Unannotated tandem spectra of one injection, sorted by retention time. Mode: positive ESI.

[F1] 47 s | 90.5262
<masses>79.021 88.022</masses>
<heights>999 783</heights>

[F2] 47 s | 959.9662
<masses>602.762 651.099 677.974 726.895 739.669 753.688 798.634 847.273 856.219 882.600 904.017 921.995 957.986 958.013 959.970</masses>
<heights>111 16 44 90 37 72 11 16 16 61 37 63 53 57 999</heights>

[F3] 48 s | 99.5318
<masses>82.022 97.990</masses>
<heights>999 587</heights>

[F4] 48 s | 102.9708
<masses>79.019 84.958 97.028 98.028</masses>
<heights>448 999 164 81</heights>

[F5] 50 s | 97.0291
<masses>79.753</masses>
<heights>999</heights>

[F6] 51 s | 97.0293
<masses>86.026</masses>
<heights>999</heights>

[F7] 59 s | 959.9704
<masses>157.087 178.901 357.910 404.068 423.197 448.930 545.959 586.518 636.782 784.657 812.347 820.598 841.518 860.141 875.605 880.985 893.090 919.899 941.141 950.038 957.967 959.970</masses>
<heights>278 56 176 56 56 235 176 176 504 198 229 250 263 312 158 315 343 108 247 226 201 999</heights>

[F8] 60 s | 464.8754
<masses>276.848 314.852 322.400 368.886 374.823 376.813 387.893 388.888 392.830 393.815 395.851 410.839 411.838 414.841 420.329 428.857 429.847 430.843 446.875 447.865 448.861 464.880</masses>
<heights>292 611 241 525 469 223 270 290 648 295 228 633 474 236 236 999 268 270 903 714 351 525</heights>

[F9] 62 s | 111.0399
<masses>77.999 79.017 88.024 97.030 100.038 111.044</masses>
<heights>339 480 999 621 315 216</heights>

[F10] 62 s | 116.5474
<masses>96.036 105.040</masses>
<heights>689 999</heights>

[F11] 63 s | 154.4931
<masses>85.122 90.947 124.970 131.973 132.043 133.977 134.057 137.067 142.988</masses>
<heights>111 352 623 796 999 611 530 617 598</heights>

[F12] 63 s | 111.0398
<masses>74.923 74.976 79.019 88.027 97.029 99.013 108.025</masses>
<heights>426 680 639 999 431 567 857</heights>

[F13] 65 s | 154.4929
<masses>118.939 133.979 136.951</masses>
<heights>362 999 396</heights>

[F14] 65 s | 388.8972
<masses>149.023 235.879 243.867 275.862 288.888 291.896 314.834 335.870 338.905 340.341 350.885 354.890 357.013 359.253 361.245 364.906 368.887 370.881 371.888 372.878 377.258 388.899</masses>
<heights>122 135 130 177 112 128 107 125 129 149 163 519 125 110 108 119 332 503 106 142 115 999</heights>

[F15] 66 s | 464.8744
<masses>291.810 314.857 328.889 330.339 332.862 350.865 352.818 368.884 369.890 370.893 374.812 374.834 393.840 399.837 406.912 428.853 429.861 433.116 446.860 447.864 448.872 464.880</masses>
<heights>164 570 179 182 216 229 169 444 319 211 239 224 306 170 169 649 175 165 999 241 193 891</heights>

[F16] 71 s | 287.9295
<masses>158.109 212.915 213.922 223.137 228.929 246.093 252.014 253.928 259.115 262.011 264.923 268.907 269.022 269.157 269.914</masses>
<heights>150 436 241 336 291 372 459 500 322 50 450 536 336 999 191</heights>

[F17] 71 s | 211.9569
<masses>82.029 84.962 117.003 134.942 162.007 167.020 170.957 172.955 175.941 183.935 188.973 191.995 194.987 199.927 210.065</masses>
<heights>373 359 502 180 419 433 327 456 428 382 999 152 267 488 55</heights>

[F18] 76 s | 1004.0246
<masses>431.941 677.957 789.973 913.081 936.044 941.006 943.991 944.224 944.919 945.010 945.998 946.221 965.610</masses>
<heights>87 80 70 90 82 39 999 55 150 293 71 50 48</heights>

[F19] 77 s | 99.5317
<masses>79.016 81.010 88.025 97.033</masses>
<heights>101 233 999 316</heights>

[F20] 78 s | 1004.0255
<masses>157.079 257.978 315.060 363.944 377.882 555.786 619.924 678.963 714.691 763.586 835.120 912.616 922.037 943.821 943.990 944.159 944.424 944.985 945.169 945.989 946.229 962.186</masses>
<heights>68 41 41 76 76 81 41 36 44 80 96 73 70 48 999 63 68 225 68 66 31 109</heights>

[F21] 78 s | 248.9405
<masses>136.069 150.008 163.910 165.006 165.039 168.894 177.164 186.929 194.908 194.995 202.945 212.938 213.938 216.899 240.938 247.111 248.939</masses>
<heights>508 139 590 262 909 549 827 500 950 565 393 598 835 745 999 737 434</heights>

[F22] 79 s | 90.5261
<masses>79.018</masses>
<heights>999</heights>

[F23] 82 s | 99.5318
<masses>78.997 88.022 91.033 97.028</masses>
<heights>292 999 360 979</heights>

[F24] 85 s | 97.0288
<masses>79.000 79.684</masses>
<heights>999 337</heights>

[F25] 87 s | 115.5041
<masses>115.502 115.760</masses>
<heights>999 270</heights>

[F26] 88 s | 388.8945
<masses>272.885 277.092 293.107 301.845 314.846 315.844 316.833 327.877 328.864 330.875 334.359 342.412 353.870 358.863 368.761 368.894 369.371 370.884 371.887 372.877 373.861 388.898</masses>
<heights>263 243 411 380 505 260 345 254 277 283 231 285 265 291 288 651 380 999 411 274 294 668</heights>

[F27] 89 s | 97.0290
<masses>97.007</masses>
<heights>999</heights>

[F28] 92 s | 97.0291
<masses>78.999</masses>
<heights>999</heights>

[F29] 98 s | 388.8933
<masses>206.984 236.070 239.866 277.096 309.872 312.849 324.847 332.862 334.890 336.880 345.886 351.867 352.865 354.880 364.871 366.193 369.328 370.890 371.886 376.345 380.846 388.891</masses>
<heights>312 267 285 330 258 336 291 282 348 282 297 309 330 582 351 408 309 519 291 264 345 999</heights>

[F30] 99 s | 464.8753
<masses>301.920 308.827 321.377 332.860 340.398 350.875 362.375 368.880 374.825 375.845 392.831 394.827 402.167 410.832 426.871 428.848 440.825 446.871 447.868 448.884 462.832 464.873</masses>
<heights>223 239 217 609 261 390 261 537 999 314 668 287 459 501 211 994 250 754 231 267 231 955</heights>

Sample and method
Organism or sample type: Homo sapiens
Instrument: maXis
Clinical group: healthy
Extract: ethanol-water 1:1
Method: C18 reverse phase, ESI positive, maXis
Material: facial skin swab
Title: Shiseido skin samples
